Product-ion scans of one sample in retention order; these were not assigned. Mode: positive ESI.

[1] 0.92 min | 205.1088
strong (>30%): 188.071
medium (5-30%): 115.055 118.065 144.081 146.060 189.073
weak (<5%): 117.058 130.065 132.080 142.063 143.071 159.092 170.061

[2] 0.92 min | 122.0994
strong (>30%): 105.069
medium (5-30%): 103.053 106.071 120.054 122.096
weak (<5%): 91.056 104.056

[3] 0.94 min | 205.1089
strong (>30%): 146.060 188.071
medium (5-30%): 115.054 118.064 132.080 144.081 147.063 159.091 189.073
weak (<5%): 116.058 117.058 130.066 143.072

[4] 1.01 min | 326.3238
strong (>30%): 285.278
medium (5-30%): 95.085 153.123 167.147 219.198 249.255 267.267 286.281 303.291 304.291 306.131
weak (<5%): 109.099 111.089 123.111 135.112 154.130 265.253 287.287

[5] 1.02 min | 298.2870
strong (>30%): 257.246
medium (5-30%): 97.109 103.075 143.085 145.121 166.169 239.090 239.236 240.246 248.170 258.251 259.260 275.257 276.258 279.227

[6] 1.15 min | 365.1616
strong (>30%): 109.066 110.071 118.062 146.056 181.075 205.095 243.092 281.101 285.273 307.071 315.151 326.043 331.331 359.236

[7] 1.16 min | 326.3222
strong (>30%): 285.279
medium (5-30%): 95.087 120.078 125.130 163.151 179.050 179.177 199.171 201.190 267.268 283.265 286.279 303.119 303.292
weak (<5%): 93.067 121.097 142.137 157.123

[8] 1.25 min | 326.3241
strong (>30%): 267.270 285.276
medium (5-30%): 95.084 104.046 110.073 111.077 123.115 141.122 153.124 157.131 184.102 187.171 216.200 247.250 263.915 268.276 286.283 303.286

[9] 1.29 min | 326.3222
strong (>30%): 285.279
medium (5-30%): 95.086 117.091 123.116 137.130 249.260 267.267 268.267 286.282 303.287 304.296
weak (<5%): 109.102 111.115 125.141 131.111 153.132 159.134 193.195

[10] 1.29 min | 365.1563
strong (>30%): 130.063 146.060 160.070 177.131 183.105 188.070 189.075 205.099 231.178 233.081 242.078 363.264

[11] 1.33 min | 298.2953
strong (>30%): 257.246 258.252
medium (5-30%): 95.085 103.077 110.104 117.096 127.148 131.106 136.125 143.142 187.170 215.211 217.017 221.243 225.125 239.235 265.257 275.261

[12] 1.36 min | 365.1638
strong (>30%): 110.000 133.083 143.037 188.072 205.095 206.144 207.056 207.116 208.058 243.100 269.108 305.050 308.187 309.281 319.006 324.022 354.107 363.253

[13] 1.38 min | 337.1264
strong (>30%): 111.072 120.079 126.061 143.021 151.060 160.093 175.034 181.021 182.076 183.092 188.072 214.117 230.071 230.919 305.078 305.808 311.694 335.247

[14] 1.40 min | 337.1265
strong (>30%): 91.054 144.083 149.102 183.097 205.091 205.112 221.157 247.106 254.870 255.960 262.113 295.002 299.052 315.885 317.222 318.105 319.146 335.222

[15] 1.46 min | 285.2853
strong (>30%): 93.046 95.085 98.106 117.092 121.084 121.102 125.095 131.104 135.116 140.118 150.134 177.163 179.180 183.097 187.160 194.027 195.170 244.149

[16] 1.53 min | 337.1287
strong (>30%): 120.086 133.096 138.085 140.128 160.096 162.062 166.084 183.090 197.089 229.140 235.141 245.066 319.176 335.178 335.222

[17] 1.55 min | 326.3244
strong (>30%): 285.278 286.283
medium (5-30%): 97.105 103.075 123.114 137.136 139.112 150.143 156.073 183.092 187.166 193.195 220.009 243.097 265.253 267.268 287.279 303.289

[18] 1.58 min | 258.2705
strong (>30%): 101.091 103.078 107.073 131.104 133.086 134.091 149.134 152.103 159.134 161.131 183.071 190.996 201.199 211.977 219.031 239.149 241.188 248.007

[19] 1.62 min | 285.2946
strong (>30%): 95.086 103.075 107.085 117.090 125.096 143.106 149.123 167.144 177.162 215.200 229.216
medium (5-30%): 109.106 121.099 153.128 187.173 223.207 245.069 265.246

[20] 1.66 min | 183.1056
strong (>30%): 120.940 121.099 135.947 142.959 146.037 155.073 161.950 164.113 165.088 181.081
medium (5-30%): 110.071 116.972 135.055

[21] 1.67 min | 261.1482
strong (>30%): 118.073 130.052 132.100 198.114 215.132 243.060 244.116
medium (5-30%): 117.051 174.966 188.075 242.026 245.087 246.063

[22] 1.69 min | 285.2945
strong (>30%): 100.935 101.059 109.100 117.090 121.102 135.055 139.116 141.111 148.062 157.056 181.159 187.170 201.186 226.042 229.230 247.241 263.090 265.247

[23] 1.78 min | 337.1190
strong (>30%): 105.032 147.118 173.053 173.093 206.093 234.148 240.232 276.189 277.138 292.168

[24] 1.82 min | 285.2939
strong (>30%): 97.101 101.057 103.074 113.066 115.073 117.091 123.054 157.126 163.150 164.161 181.167 199.168 202.190 239.170 247.240 265.255 267.265 271.255

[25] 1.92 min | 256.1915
strong (>30%): 133.086 239.149
medium (5-30%): 103.075 110.071 123.052 125.096 134.101 139.111 151.099 152.098 163.149 168.151 177.111 213.923 219.211 240.151 241.160 250.934

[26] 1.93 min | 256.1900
strong (>30%): 133.085 177.113 239.149
medium (5-30%): 91.056 103.073 109.101 123.050 127.146 151.098 164.082 181.158 194.030 195.121 201.055 219.217 235.876 241.159 254.154

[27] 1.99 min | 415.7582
strong (>30%): 120.066 129.103 213.081 213.110 213.161 234.151 239.123 300.190 309.662 342.174 355.804 359.156 371.266 391.737 393.198 407.727 413.475 414.214

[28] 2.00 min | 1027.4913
strong (>30%): 110.070 490.243 508.254 854.595
medium (5-30%): 125.065 167.099 211.115 239.112 254.131 263.131 267.108 305.131 338.225 354.160 356.164 513.716 803.938 827.582

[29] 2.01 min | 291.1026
strong (>30%): 139.039 165.055
medium (5-30%): 111.043 120.078 123.044 124.045 125.050 140.043 143.052 147.042 161.059 163.036 201.112 207.063 234.069 249.076 252.922 273.070

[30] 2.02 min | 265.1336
strong (>30%): 130.049 147.077
medium (5-30%): 91.053 120.081 121.086 127.115 129.065 130.077 131.051 136.074 138.090 175.087 180.100 217.096 220.090 226.057 248.134 263.093

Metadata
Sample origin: Homo sapiens
Acquired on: maXis
Run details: material: skin swab
Project: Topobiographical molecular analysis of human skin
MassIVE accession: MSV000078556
